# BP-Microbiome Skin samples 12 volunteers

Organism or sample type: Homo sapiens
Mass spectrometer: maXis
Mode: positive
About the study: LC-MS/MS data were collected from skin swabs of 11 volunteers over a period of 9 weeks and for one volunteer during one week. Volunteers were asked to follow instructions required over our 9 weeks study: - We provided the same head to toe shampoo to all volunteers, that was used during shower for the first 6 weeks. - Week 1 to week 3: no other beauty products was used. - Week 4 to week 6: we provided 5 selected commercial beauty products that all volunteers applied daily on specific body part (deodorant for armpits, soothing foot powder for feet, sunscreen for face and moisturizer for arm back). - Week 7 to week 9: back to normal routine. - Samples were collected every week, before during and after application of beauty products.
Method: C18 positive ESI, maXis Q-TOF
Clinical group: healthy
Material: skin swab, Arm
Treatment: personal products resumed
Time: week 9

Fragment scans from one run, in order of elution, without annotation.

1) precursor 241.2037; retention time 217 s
strong (>30%): 173.011 177.060 198.053 225.107 241.203

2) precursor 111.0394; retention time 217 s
strong (>30%): 79.017 87.006 90.009 93.100 97.027 100.032 105.015
medium (5-30%): 88.036 100.853 108.029

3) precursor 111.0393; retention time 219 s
strong (>30%): 96.011 97.009 100.010
medium (5-30%): 99.016

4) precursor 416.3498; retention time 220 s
strong (>30%): 416.350
medium (5-30%): 111.048 125.100 183.065 204.187 217.076 228.055 265.084 273.060 335.069 353.137 356.098 373.194 379.240

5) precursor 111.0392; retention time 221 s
strong (>30%): 99.014 109.033

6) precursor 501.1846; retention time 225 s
strong (>30%): 133.088 134.092 135.079 177.116 202.105 278.895 283.167 293.071 327.180 401.998 441.158 463.279 486.751 499.323

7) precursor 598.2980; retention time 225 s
strong (>30%): 177.057 184.074 417.197 598.305
medium (5-30%): 97.064 131.046 137.061 167.066 177.089 182.084 261.121 297.179 387.088 390.687

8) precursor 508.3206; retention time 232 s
strong (>30%): 87.056 89.065 90.060 107.091 133.087 139.049 177.113 217.085 259.934 265.172 293.146 327.036 337.209 393.159

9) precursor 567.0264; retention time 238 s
strong (>30%): 109.063 133.089 147.087 179.082 187.124 217.103 289.150 295.685 319.207 327.169 381.170 391.159 415.761 564.514

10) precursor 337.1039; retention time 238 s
strong (>30%): 109.104 111.081 184.072 211.108 223.155 237.098 239.245 251.116 314.152 318.234 329.200 335.182 335.211 337.108

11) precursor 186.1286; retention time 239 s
strong (>30%): 101.020 163.115 164.118 181.125 186.131
medium (5-30%): 134.875

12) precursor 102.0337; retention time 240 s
strong (>30%): 79.017 80.070 88.022 97.032

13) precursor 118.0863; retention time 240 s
strong (>30%): 118.086
medium (5-30%): 116.969

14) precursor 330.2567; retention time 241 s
strong (>30%): 143.118 149.062 229.164 244.212 287.232
medium (5-30%): 144.123 177.142 205.004 245.209 260.254 286.237 287.735 288.238 310.281

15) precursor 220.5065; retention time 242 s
strong (>30%): 101.056 109.100 117.139 143.118 144.125 200.089 203.127
medium (5-30%): 161.972
weak (<5%): 209.080

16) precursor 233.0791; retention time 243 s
strong (>30%): 96.919 152.106 155.064 201.927 210.955 217.106 220.101 233.082
weak (<5%): 180.043

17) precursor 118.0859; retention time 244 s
strong (>30%): 118.087
medium (5-30%): 117.051 117.965 118.027 118.051

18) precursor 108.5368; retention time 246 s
strong (>30%): 87.006 98.012 100.012

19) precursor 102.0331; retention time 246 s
strong (>30%): 79.018 88.022 97.026 100.032
medium (5-30%): 84.961 87.993 92.010
weak (<5%): 87.087

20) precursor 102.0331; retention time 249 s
strong (>30%): 79.017 88.021 91.028 97.031 100.032

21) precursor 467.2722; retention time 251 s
strong (>30%): 467.269
medium (5-30%): 121.038 137.103 139.051 151.112 217.135 246.145 251.124 361.240 413.211 432.273 449.068 464.178 465.252

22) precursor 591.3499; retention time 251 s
strong (>30%): 278.189 279.195
medium (5-30%): 88.928 129.100 173.096 191.085 206.926 211.073 233.133 277.082 278.244 333.172 531.125 546.960

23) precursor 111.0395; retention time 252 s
strong (>30%): 79.019 87.002 88.022 91.027 93.046 93.075 99.014 109.019

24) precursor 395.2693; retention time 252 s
strong (>30%): 118.086
medium (5-30%): 159.078 162.922 165.094 173.132 190.166 240.076 280.211 335.167 359.245 371.196 376.338 378.164 393.229

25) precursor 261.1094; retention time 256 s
strong (>30%): 261.113
medium (5-30%): 209.154 220.059 240.088 243.157 245.225

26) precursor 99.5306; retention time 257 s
strong (>30%): 79.017 81.517 90.531 97.028 99.532
medium (5-30%): 91.315 97.583 97.609

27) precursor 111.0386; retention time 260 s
strong (>30%): 77.995 83.052 88.022 97.009 97.031 99.015 100.960 106.034

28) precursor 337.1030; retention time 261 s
strong (>30%): 111.052 161.095 255.158 261.102 263.971 279.054 292.968 300.061 317.171 319.281 335.212

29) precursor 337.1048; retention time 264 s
strong (>30%): 195.174 227.056 230.110 318.217 318.869 321.145 321.295 335.218 337.101
medium (5-30%): 253.931

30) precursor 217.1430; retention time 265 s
strong (>30%): 217.146
medium (5-30%): 93.071 97.106 125.100 135.091 135.100 137.059 153.088 171.137 179.058 183.140 189.111 199.134 201.114

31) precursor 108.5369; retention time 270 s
strong (>30%): 87.002 88.036 95.008
medium (5-30%): 98.957

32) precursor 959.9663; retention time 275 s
strong (>30%): 92.866 253.105 265.006 377.056 384.176 386.846 443.112 475.155 515.248 566.926 697.141 815.419 837.282 957.493

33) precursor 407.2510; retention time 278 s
strong (>30%): 101.064 102.094 121.042 139.052 169.100 220.771 235.137 280.971 341.706 358.657 365.124 366.835 367.136 383.051

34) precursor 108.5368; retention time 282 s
strong (>30%): 98.512 99.533 107.019 108.540
medium (5-30%): 99.517 100.308 106.651
weak (<5%): 89.675

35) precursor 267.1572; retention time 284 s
strong (>30%): 107.089 159.118 216.108 249.151 251.198 267.158
medium (5-30%): 237.052 246.064

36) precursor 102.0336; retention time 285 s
strong (>30%): 79.019 88.022 91.027 97.026
medium (5-30%): 84.960

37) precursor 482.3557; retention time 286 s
strong (>30%): 126.049 140.071 331.853 365.276 462.266 482.360
medium (5-30%): 319.154 334.229 353.679 363.163 366.279 425.267 428.273 449.261

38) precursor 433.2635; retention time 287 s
strong (>30%): 111.079 121.101 123.085 189.113 227.134 240.227 241.230 289.207 365.285 366.272 375.271 378.331 431.255 433.264

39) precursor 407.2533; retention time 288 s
strong (>30%): 121.035 139.051 237.134 257.268 325.280 329.031 353.746 364.201 377.222 378.888 405.261 407.252
medium (5-30%): 313.008 352.221

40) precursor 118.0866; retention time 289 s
strong (>30%): 118.087
medium (5-30%): 106.622

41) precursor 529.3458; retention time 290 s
strong (>30%): 133.088 145.050 529.351
medium (5-30%): 127.082 163.062 179.143 247.203 269.145 311.241 343.878 398.284 408.115 429.290 475.236

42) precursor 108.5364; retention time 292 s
strong (>30%): 89.506 94.687 96.015 97.511 98.061 98.511 102.313
medium (5-30%): 76.234 86.024 100.583

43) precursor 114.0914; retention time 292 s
strong (>30%): 114.092
medium (5-30%): 78.275

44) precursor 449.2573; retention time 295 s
strong (>30%): 121.035 121.057 126.060 133.077 140.071 143.086 147.068 181.131 195.104 215.031 250.156 321.171 346.833 410.198

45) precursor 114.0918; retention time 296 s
strong (>30%): 114.092
medium (5-30%): 81.093

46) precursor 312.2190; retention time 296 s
strong (>30%): 111.115 158.087 180.075 189.073 221.121 252.219 252.861 277.188 277.218 279.178 310.140
medium (5-30%): 179.084 183.092 207.047

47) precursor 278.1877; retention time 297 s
strong (>30%): 91.059 111.115 117.090 126.136 149.022 151.109 159.073 161.110 175.071 180.087 203.084 225.152 242.061 278.186

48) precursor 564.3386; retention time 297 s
strong (>30%): 191.137 197.078 208.930 295.249 301.181 377.210 386.252 423.191 440.190 493.167 558.278 561.368 562.268 564.333

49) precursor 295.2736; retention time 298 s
strong (>30%): 295.275
medium (5-30%): 95.090 99.082 137.061 139.075 181.133 212.943 250.257 252.250
weak (<5%): 158.990 164.160 233.147 251.252 259.165

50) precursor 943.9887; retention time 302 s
strong (>30%): 943.987
medium (5-30%): 215.124 233.117 246.919 323.151 327.119 355.175 365.260 420.688 449.182 557.147 633.410 802.995 873.337

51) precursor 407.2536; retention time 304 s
strong (>30%): 121.038 151.117 175.113 205.132 255.171 314.134 329.077 339.156 366.123 367.147 377.654 388.788 389.238 407.249

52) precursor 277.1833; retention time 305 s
strong (>30%): 83.087 111.115 131.038 133.061 177.169 179.066 195.213 203.087 233.135 241.199
medium (5-30%): 85.099 125.130 155.089 181.125

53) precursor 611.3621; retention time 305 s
strong (>30%): 299.166 300.170 317.175 318.176 484.377 609.280
medium (5-30%): 209.117 213.140 239.131 241.137 274.072 423.211 443.144 574.362

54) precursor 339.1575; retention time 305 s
strong (>30%): 145.103 339.158
medium (5-30%): 100.030 102.064 162.119 177.161 180.136 211.203 223.101 225.113 238.106 307.151 337.110 337.260

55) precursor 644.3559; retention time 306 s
strong (>30%): 205.117 269.174 299.204 315.124 328.663 333.139 333.182 339.158 351.154 407.204 525.364 591.298 609.301 627.328

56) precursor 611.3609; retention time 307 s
strong (>30%): 135.076 209.148 300.154 317.176 318.173 396.342 446.250 489.153 577.296 583.114
medium (5-30%): 207.095 244.128 542.724 611.370

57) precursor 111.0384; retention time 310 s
strong (>30%): 79.017 87.002 88.022 97.011 97.032 100.035
medium (5-30%): 79.079 88.094 99.010

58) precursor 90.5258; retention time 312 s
strong (>30%): 79.022 88.024 90.527
medium (5-30%): 88.525

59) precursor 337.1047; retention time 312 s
strong (>30%): 87.043 129.973 137.054 138.055 141.086 182.114 236.905 239.239 294.035 297.165 309.987 319.285 321.260 335.233

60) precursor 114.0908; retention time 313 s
strong (>30%): 114.091
medium (5-30%): 97.062

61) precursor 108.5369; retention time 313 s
strong (>30%): 87.004 98.511

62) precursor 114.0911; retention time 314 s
strong (>30%): 114.092
weak (<5%): 114.421

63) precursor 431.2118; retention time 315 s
strong (>30%): 102.062 133.067 175.105 203.177 225.089 226.999 254.249 259.095 292.112 324.238 360.251 371.257 391.159 429.242

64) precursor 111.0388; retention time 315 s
strong (>30%): 96.009 97.027
medium (5-30%): 97.087

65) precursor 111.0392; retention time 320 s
strong (>30%): 87.002 88.023 97.028 99.013 100.032
medium (5-30%): 99.078

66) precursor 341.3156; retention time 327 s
strong (>30%): 280.262 341.315
medium (5-30%): 88.071 101.070 113.129 122.057 136.118 151.151 163.079 171.927 178.901 216.883 281.264 325.291

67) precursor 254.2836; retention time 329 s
strong (>30%): 254.283
medium (5-30%): 131.070 139.108 140.075 151.097 181.018 195.046 213.027 219.211
weak (<5%): 138.045 166.109

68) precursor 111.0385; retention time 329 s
strong (>30%): 87.006 88.021 102.034
medium (5-30%): 79.017

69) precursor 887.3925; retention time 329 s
strong (>30%): 887.388
medium (5-30%): 151.068 199.084 271.057 307.186 329.236 451.085 477.116 497.214 559.157 622.377 677.075 726.946 731.730

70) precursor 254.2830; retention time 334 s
strong (>30%): 97.099 254.286
medium (5-30%): 153.987 198.221 221.126 238.198 239.148

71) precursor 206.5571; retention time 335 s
strong (>30%): 105.034 204.051
medium (5-30%): 121.062 149.052 195.042 197.005 204.114

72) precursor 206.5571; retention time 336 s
strong (>30%): 105.035
medium (5-30%): 178.083 178.998 195.056 197.016 204.056
weak (<5%): 105.924 192.853 201.854

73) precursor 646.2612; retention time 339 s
strong (>30%): 149.059 315.123 337.105
medium (5-30%): 111.081 123.045 150.064 187.094 239.187 334.160 338.111 481.118 527.316 609.353 630.387

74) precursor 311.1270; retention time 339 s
strong (>30%): 93.073 142.932 183.967 267.280 270.997 293.244 294.297 311.131
medium (5-30%): 271.259

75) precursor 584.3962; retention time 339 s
strong (>30%): 149.093 150.063 233.083 239.165 284.191 299.167 311.129 339.219 344.313 395.242 509.286 529.312
medium (5-30%): 321.144 475.709

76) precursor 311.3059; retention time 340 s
strong (>30%): 135.120 142.937 152.886 167.154 267.273 274.899 311.305
medium (5-30%): 101.058 111.111 149.129 231.765 246.931 276.203 305.864

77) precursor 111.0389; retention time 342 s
strong (>30%): 79.019 90.526 98.511 99.012 99.513 99.527 109.520

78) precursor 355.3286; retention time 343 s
strong (>30%): 163.151 255.123 294.278 333.140 355.326
medium (5-30%): 95.082 97.099 170.826 182.116 244.032 277.029 284.148 325.040 339.238

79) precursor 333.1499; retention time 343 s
strong (>30%): 149.061
medium (5-30%): 97.097 105.038 123.115 139.072 149.093 150.062 225.080 268.298 297.278 303.179 314.304 318.266 333.151

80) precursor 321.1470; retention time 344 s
strong (>30%): 100.119 154.108 199.179 305.134 321.145
medium (5-30%): 80.946 274.217 303.168 303.231
weak (<5%): 113.123

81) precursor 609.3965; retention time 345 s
strong (>30%): 179.145 245.223 253.228 283.080 299.161 300.170 311.227 315.124 315.199 336.406 340.242 351.147 365.158 539.113

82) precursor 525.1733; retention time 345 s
strong (>30%): 96.089 111.058 119.084 143.110 169.082 193.088 231.015 295.171 445.323 447.330 463.215 523.111 525.171
medium (5-30%): 493.281

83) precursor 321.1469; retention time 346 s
strong (>30%): 85.098 93.073 97.101 104.084 151.826 237.199 319.225 321.145
medium (5-30%): 111.115 159.098 183.148 199.168 278.982 281.938

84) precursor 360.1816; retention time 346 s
strong (>30%): 163.074 226.146 229.152 251.208 321.145 335.160 353.193 358.277
medium (5-30%): 90.975 245.064 263.239 309.168 327.184 358.209

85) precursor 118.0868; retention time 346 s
strong (>30%): 118.086
medium (5-30%): 107.052

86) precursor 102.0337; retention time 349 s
strong (>30%): 88.023 94.046 97.029
medium (5-30%): 97.101

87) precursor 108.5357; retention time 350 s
strong (>30%): 96.530 97.030 97.515 98.509
medium (5-30%): 87.427

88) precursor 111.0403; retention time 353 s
strong (>30%): 88.021 89.022 96.007 105.015

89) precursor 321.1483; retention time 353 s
strong (>30%): 238.944 289.146 321.145
medium (5-30%): 149.134 169.097 175.074 184.949 207.118 231.947 272.935 302.155 306.006 306.939 319.182

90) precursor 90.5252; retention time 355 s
strong (>30%): 78.717 88.022

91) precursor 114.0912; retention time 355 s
strong (>30%): 114.093
medium (5-30%): 82.537
